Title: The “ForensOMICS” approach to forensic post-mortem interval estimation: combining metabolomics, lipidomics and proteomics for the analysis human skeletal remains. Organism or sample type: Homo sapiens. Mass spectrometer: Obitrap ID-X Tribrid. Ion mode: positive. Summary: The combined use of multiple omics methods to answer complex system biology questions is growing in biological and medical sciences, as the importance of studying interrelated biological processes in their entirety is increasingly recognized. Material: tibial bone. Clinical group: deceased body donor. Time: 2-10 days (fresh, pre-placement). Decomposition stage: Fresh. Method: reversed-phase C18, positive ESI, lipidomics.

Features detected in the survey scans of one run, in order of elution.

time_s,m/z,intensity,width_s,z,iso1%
294,866.6708,2.7e6,7,1,62
294,651.5395,1.0e6,7,-,-
294,900.7101,7.8e5,6,-,-
295,857.5997,3.4e6,3,2,93
295,556.4423,3.3e6,3,1,31
295,879.6119,3.0e6,2,2,86
295,800.0593,2.8e6,3,1,32
295,948.7181,2.8e6,4,1,52
295,712.5086,2.8e6,5,-,-
295,600.4686,2.7e6,3,-,-
295,746.5632,2.7e6,3,1,35
295,860.6663,2.6e6,4,-,-
295,654.5672,2.4e6,6,1,49
295,1080.7977,2.3e6,4,1,67
295,821.5702,2.3e6,4,2,100
295,790.5887,2.2e6,3,-,-
295,816.6412,2.1e6,4,-,-
295,644.4952,2.0e6,3,1,41
295,920.6867,1.8e6,4,1,56
295,834.6144,1.8e6,2,-,-
295,964.7132,1.8e6,4,1,64
295,923.6381,1.8e6,2,2,98
295,705.0127,1.7e6,3,-,-
295,844.0851,1.7e6,4,-,-
295,901.6261,1.7e6,4,1,60
295,993.7477,1.7e6,4,-,-
295,694.5620,1.7e6,5,1,58
295,772.6159,1.7e6,4,-,-
295,832.6350,1.6e6,2,-,-
295,1169.8538,1.5e6,4,-,-
295,571.4608,1.5e6,2,-,-
295,584.4736,1.5e6,2,-,-
295,788.6100,1.5e6,2,-,-
295,905.6943,1.5e6,4,-,-
295,496.4218,1.5e6,3,-,-
295,732.5472,1.5e6,4,-,-
295,466.4110,1.5e6,3,-,-
295,744.5845,1.4e6,2,-,-
295,709.4460,1.4e6,3,2,50
295,865.5957,1.4e6,3,2,109
295,1184.8443,1.4e6,3,1,61
295,910.1242,1.4e6,2,-,-
295,1096.7929,1.4e6,7,-,-
295,887.6108,1.3e6,2,2,94
295,810.6460,1.2e6,8,-,-
295,476.3074,1.2e6,3,-,-
295,568.4011,1.2e6,5,-,-
295,638.9736,1.2e6,3,-,-
295,513.4197,1.2e6,2,-,-
295,945.6526,1.2e6,4,2,108
295,753.4720,1.2e6,3,-,-
295,622.4408,1.2e6,3,-,-
295,422.3850,1.1e6,3,-,-
295,452.3956,1.1e6,3,-,-
295,463.3793,1.1e6,6,-,-
295,698.5926,1.1e6,4,1,48
295,775.4849,1.1e6,3,2,83
295,877.6636,1.0e6,7,-,-
295,573.4881,1.0e6,6,-,-
295,761.5495,1.0e6,3,-,-
295,690.9973,1.0e6,3,-,-
295,469.3937,9.9e5,4,-,-
295,687.4330,9.9e5,4,2,89
295,731.4590,9.8e5,4,-,-
295,809.6331,9.6e5,2,-,-
295,1141.8236,9.5e5,8,-,-
295,819.5106,9.2e5,2,-,-
295,680.8073,9.2e5,4,-,-
295,665.7972,9.1e5,3,-,-
295,584.4370,9.1e5,3,-,-
295,628.4999,9.0e5,2,-,-
295,583.0763,9.0e5,10,-,-
295,712.5727,8.9e5,3,-,-
295,630.5307,8.8e5,4,-,-
295,868.6844,8.8e5,7,-,-
295,658.4751,8.7e5,3,-,-
295,760.5806,8.5e5,4,-,-
295,797.4982,8.4e5,3,2,123
295,520.3334,8.4e5,3,-,-
295,836.6614,8.1e5,3,-,-
295,672.5261,7.8e5,3,-,-
295,696.5768,7.6e5,8,-,-
295,671.5654,7.5e5,7,-,-
295,754.6187,7.5e5,4,-,-
295,937.7523,7.3e5,6,1,70
295,646.9712,7.3e5,6,-,-
295,700.5577,7.3e5,5,-,-
295,651.7908,7.1e5,3,-,-
295,827.5993,7.1e5,6,-,-
295,485.3604,7.0e5,5,-,-
295,537.6773,6.8e5,5,-,-
295,614.4484,6.8e5,4,-,-
295,569.0697,6.5e5,3,-,-
295,909.6238,6.4e5,3,-,-
296,820.6303,7.7e5,8,-,-
305,904.6917,3.1e6,5,-,-
305,992.7437,3.1e6,3,-,-
305,814.5764,2.9e6,3,-,-
305,1080.7973,2.8e6,3,1,64
305,948.7177,2.8e6,5,1,58
